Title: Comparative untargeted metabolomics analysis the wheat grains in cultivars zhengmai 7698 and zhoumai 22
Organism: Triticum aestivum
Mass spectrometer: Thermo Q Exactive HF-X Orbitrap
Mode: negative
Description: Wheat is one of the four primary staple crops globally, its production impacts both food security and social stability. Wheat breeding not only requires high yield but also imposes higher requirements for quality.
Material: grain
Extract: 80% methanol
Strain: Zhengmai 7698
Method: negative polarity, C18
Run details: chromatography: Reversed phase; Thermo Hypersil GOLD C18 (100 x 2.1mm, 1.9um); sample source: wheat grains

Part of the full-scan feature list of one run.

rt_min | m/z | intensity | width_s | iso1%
10.51 | 903.5188 | 3.0e6 | 16 | 39
10.51 | 541.2702 | 2.8e6 | 7 | 33
10.51 | 1064.8108 | 1.2e6 | 7 | -
10.52 | 833.5540 | 1.5e6 | 8 | -
10.52 | 996.8235 | 1.5e6 | 8 | -
10.52 | 313.0786 | 2.1e6 | 21 | 24
10.52 | 166.0395 | 1.4e6 | 7 | -
10.53 | 729.1783 | 1.0e6 | 5 | 59
10.54 | 563.3355 | 1.3e6 | 7 | -
10.54 | 752.5696 | 1.2e6 | 9 | -
10.55 | 508.3407 | 5.0e6 | 7 | 28
10.55 | 443.2475 | 4.9e6 | 6 | 37
10.55 | 325.2748 | 4.7e6 | 5 | 21
10.55 | 359.1534 | 1.2e6 | 5 | -
10.55 | 393.2623 | 1.1e6 | 5 | -
10.56 | 899.4907 | 1.7e6 | 16 | -
10.56 | 636.3500 | 1.3e6 | 6 | 37
10.57 | 832.5073 | 7.7e6 | 27 | -
10.57 | 757.1612 | 6.0e6 | 6 | 29
10.57 | 411.2065 | 3.2e6 | 6 | 21
10.57 | 893.1361 | 2.7e6 | 6 | 31
10.57 | 339.2076 | 1.2e6 | 5 | -
10.58 | 689.1737 | 7.8e6 | 6 | 24
10.58 | 585.4867 | 5.7e6 | 4 | 43
10.58 | 825.1491 | 4.9e6 | 6 | 31
10.58 | 653.4739 | 4.0e6 | 4 | 40
10.58 | 721.4624 | 3.7e6 | 4 | 50
10.58 | 789.4492 | 3.7e6 | 4 | 48
10.58 | 740.5678 | 3.6e6 | 9 | 44
10.58 | 857.4368 | 2.8e6 | 4 | 40
10.58 | 327.2541 | 2.7e6 | 5 | 23
10.58 | 925.4247 | 2.3e6 | 4 | 50
10.58 | 963.6267 | 2.1e6 | 12 | 64
10.58 | 993.4108 | 1.9e6 | 5 | 51
10.58 | 961.1230 | 1.7e6 | 7 | 33
10.58 | 1061.3989 | 1.5e6 | 5 | 61
10.58 | 479.1941 | 1.5e6 | 5 | -
10.58 | 615.1694 | 1.4e6 | 6 | -
10.58 | 786.5740 | 1.2e6 | 10 | 48
10.58 | 1137.7563 | 1.0e6 | 5 | 75
10.59 | 917.6220 | 1.3e6 | 9 | 53
10.59 | 547.1819 | 1.1e6 | 6 | -
10.60 | 459.3480 | 1.4e6 | 13 | -
10.61 | 851.5298 | 1.8e6 | 19 | 50
10.61 | 892.5327 | 1.5e6 | 19 | 59
10.62 | 764.5245 | 2.8e6 | 17 | 49
10.62 | 407.2476 | 1.6e6 | 4 | 25
10.65 | 395.3530 | 6.8e6 | 8 | 30
10.65 | 417.3738 | 1.3e6 | 5 | -
10.66 | 773.5886 | 3.5e6 | 7 | 65
10.66 | 639.5575 | 2.5e6 | 5 | 38
10.66 | 700.4934 | 2.2e6 | 11 | 41
10.66 | 687.5057 | 2.0e6 | 9 | -
10.66 | 503.4116 | 1.2e6 | 9 | -
10.66 | 440.2236 | 1.0e6 | 8 | 35
10.67 | 371.2955 | 5.4e6 | 5 | 28
10.67 | 283.2644 | 3.6e6 | 5 | 18
10.67 | 341.3061 | 3.0e6 | 5 | 22
10.67 | 461.3638 | 1.1e6 | 5 | 30
10.67 | 253.2171 | 1.1e6 | 6 | -
10.68 | 393.2779 | 3.9e6 | 5 | 23
10.68 | 339.2904 | 3.2e6 | 4 | 21
10.68 | 743.5425 | 1.5e6 | 27 | -
10.68 | 337.2361 | 1.1e6 | 5 | -
10.69 | 575.4110 | 3.0e6 | 8 | 45
10.70 | 591.4422 | 7.7e6 | 12 | 41
10.70 | 661.4691 | 4.4e6 | 7 | 48
10.70 | 762.5743 | 3.7e6 | 9 | -
10.70 | 726.6261 | 1.3e6 | 29 | -
10.73 | 763.5779 | 1.7e6 | 9 | -
10.74 | 313.2749 | 3.3e6 | 6 | 19
10.74 | 913.5844 | 1.5e6 | 6 | 52
10.74 | 624.5580 | 1.2e6 | 11 | -
10.74 | 609.5581 | 1.2e6 | 11 | 39
10.75 | 594.3781 | 2.6e6 | 7 | 36
10.75 | 696.6153 | 1.6e6 | 25 | -
10.75 | 360.9742 | 1.1e6 | 57 | -
10.76 | 534.3564 | 1.3e6 | 7 | -
10.77 | 791.5322 | 2.9e6 | 11 | 56
10.78 | 623.4534 | 2.6e6 | 8 | 51
10.78 | 576.4998 | 2.2e6 | 7 | 36
10.78 | 629.3850 | 1.2e6 | 6 | 55
10.79 | 622.5055 | 1.7e6 | 6 | 48
10.80 | 874.4834 | 5.6e6 | 22 | 47
10.80 | 915.5999 | 2.1e6 | 5 | 58
10.80 | 1214.4191 | 1.1e6 | 21 | -
10.81 | 1079.4487 | 1.0e6 | 19 | -
10.82 | 269.2486 | 3.7e6 | 6 | -
10.82 | 969.4937 | 3.0e6 | 12 | 54
10.82 | 1037.4813 | 2.3e6 | 12 | -
10.82 | 541.1990 | 1.0e6 | 5 | -
10.83 | 337.2361 | 2.7e6 | 5 | 21
10.83 | 904.5235 | 1.2e6 | 9 | 26
10.84 | 298.9429 | 1.3e6 | 2 | -
10.85 | 307.2643 | 2.3e6 | 7 | 22
10.85 | 730.5036 | 1.5e6 | 22 | 44
10.85 | 593.4789 | 1.4e6 | 5 | 45
10.85 | 1173.4558 | 1.1e6 | 12 | 58
10.86 | 351.3269 | 1.6e6 | 7 | -
10.86 | 971.5056 | 1.0e6 | 12 | -
10.87 | 417.2412 | 4.5e6 | 8 | 22
10.87 | 813.4903 | 2.5e6 | 8 | 46
10.87 | 1063.6521 | 1.6e6 | 5 | 79
10.87 | 1146.4327 | 1.4e6 | 24 | -
10.88 | 132.9223 | 4.3e6 | 18 | -
10.88 | 814.6058 | 2.4e6 | 12 | 56
10.88 | 316.9391 | 1.5e6 | 5 | -
10.88 | 248.9544 | 1.2e6 | 18 | -
10.89 | 825.5760 | 8.2e6 | 11 | -
10.89 | 768.5999 | 7.5e6 | 11 | -
10.89 | 512.8784 | 1.3e6 | 38 | -
10.90 | 860.8478 | 7.3e6 | 36 | -
10.90 | 793.8640 | 1.9e6 | 37 | -
10.91 | 758.8668 | 2.7e6 | 36 | 17
10.91 | 690.8793 | 2.6e6 | 35 | -
10.91 | 562.8987 | 2.0e6 | 41 | -
10.91 | 707.4664 | 2.0e6 | 8 | 53
10.91 | 250.9645 | 1.3e6 | 83 | -
10.92 | 374.9065 | 3.4e6 | 60 | -
10.92 | 411.3844 | 2.8e6 | 8 | 28
10.92 | 646.8569 | 2.7e6 | 41 | -
10.92 | 426.9232 | 1.9e6 | 43 | -
10.92 | 454.9272 | 1.9e6 | 43 | -
10.92 | 457.4052 | 1.8e6 | 12 | -
10.92 | 308.9159 | 1.5e6 | 60 | -
10.92 | 113.9251 | 1.2e6 | 21 | -
10.92 | 376.9033 | 1.2e6 | 54 | -
10.92 | 444.8911 | 1.1e6 | 44 | -
10.92 | 850.8186 | 1.1e6 | 30 | -
10.93 | 826.5786 | 4.5e6 | 11 | 42
10.93 | 521.9136 | 4.2e6 | 44 | 44
10.93 | 671.4664 | 4.1e6 | 28 | 49
10.93 | 510.8815 | 3.9e6 | 43 | -
10.93 | 769.6031 | 3.8e6 | 11 | 33
10.93 | 578.8691 | 3.6e6 | 43 | -
10.93 | 771.5186 | 3.2e6 | 6 | 43
10.93 | 996.8226 | 2.7e6 | 36 | 23
10.93 | 238.9314 | 2.6e6 | 84 | -
10.93 | 714.8445 | 2.5e6 | 35 | -
10.93 | 769.5031 | 2.4e6 | 6 | 42
10.93 | 819.5028 | 2.2e6 | 13 | 62
10.93 | 590.9024 | 1.9e6 | 44 | -
10.93 | 630.8861 | 1.8e6 | 37 | -
10.93 | 894.8417 | 1.7e6 | 34 | -
10.93 | 658.8903 | 1.6e6 | 36 | -
10.93 | 861.8511 | 1.5e6 | 33 | 37
10.93 | 782.8318 | 1.4e6 | 35 | -
10.93 | 433.3319 | 1.4e6 | 4 | -
10.93 | 131.9433 | 1.4e6 | 66 | -
10.93 | 648.8544 | 1.3e6 | 35 | -
10.93 | 221.6425 | 1.3e6 | 7 | -
10.93 | 974.7226 | 1.2e6 | 6 | 67
10.93 | 471.3450 | 1.2e6 | 5 | -
10.93 | 382.9253 | 1.0e6 | 48 | -
10.93 | 458.4085 | 1.0e6 | 7 | -
10.94 | 397.3112 | 7.6e6 | 5 | 31
10.94 | 442.8940 | 3.4e6 | 48 | -
10.94 | 623.4533 | 2.5e6 | 6 | -
10.94 | 419.3530 | 2.3e6 | 8 | 33
10.94 | 998.7220 | 1.5e6 | 8 | 69
10.94 | 221.6456 | 1.3e6 | 7 | -
10.94 | 766.8601 | 1.2e6 | 37 | -
10.95 | 505.4265 | 3.1e6 | 8 | 35
10.95 | 479.3562 | 2.7e6 | 12 | 38
10.95 | 503.2834 | 1.2e6 | 5 | 50
10.95 | 443.3161 | 1.1e6 | 5 | -
10.95 | 793.3623 | 1.1e6 | 18 | -
10.96 | 928.8355 | 4.7e6 | 36 | 19
10.96 | 116.9197 | 2.6e6 | 70 | -
10.96 | 698.6308 | 2.4e6 | 11 | 38
10.96 | 1132.7971 | 1.2e6 | 33 | -
10.97 | 489.2778 | 6.2e6 | 6 | 34
10.97 | 132.9224 | 5.9e6 | 52 | -
10.97 | 121.0283 | 5.9e6 | 34 | -
10.97 | 605.4063 | 5.4e6 | 5 | 39
10.97 | 589.9013 | 4.5e6 | 43 | -
10.97 | 1010.4581 | 2.8e6 | 22 | 48
10.97 | 826.8546 | 2.5e6 | 31 | 30
10.97 | 283.1104 | 2.5e6 | 6 | -
10.97 | 494.9110 | 2.1e6 | 42 | -
10.97 | 1078.4451 | 2.0e6 | 22 | -
10.97 | 1064.8099 | 1.8e6 | 35 | -
10.97 | 698.8734 | 1.5e6 | 36 | -
10.97 | 580.8664 | 1.4e6 | 43 | -
10.97 | 622.8918 | 1.3e6 | 36 | 37
10.97 | 962.8288 | 1.3e6 | 21 | -
10.97 | 700.5362 | 1.2e6 | 6 | 51
10.97 | 181.9757 | 1.0e6 | 97 | -
10.97 | 719.8592 | 1.0e6 | 11 | 36
10.98 | 942.4707 | 4.0e6 | 22 | 50
10.98 | 318.9520 | 2.1e6 | 60 | -
10.98 | 496.9493 | 1.1e6 | 37 | -
11.01 | 840.6575 | 4.5e6 | 11 | 54
11.02 | 165.0547 | 1.5e6 | 5 | -
11.04 | 295.2641 | 1.5e6 | 5 | 21
11.05 | 886.6631 | 1.5e6 | 9 | -
11.05 | 431.3529 | 1.5e6 | 11 | -
11.05 | 393.3012 | 2.8e6 | 4 | 28
11.05 | 608.5265 | 2.1e6 | 9 | 50
11.06 | 1029.5984 | 4.2e6 | 8 | 63
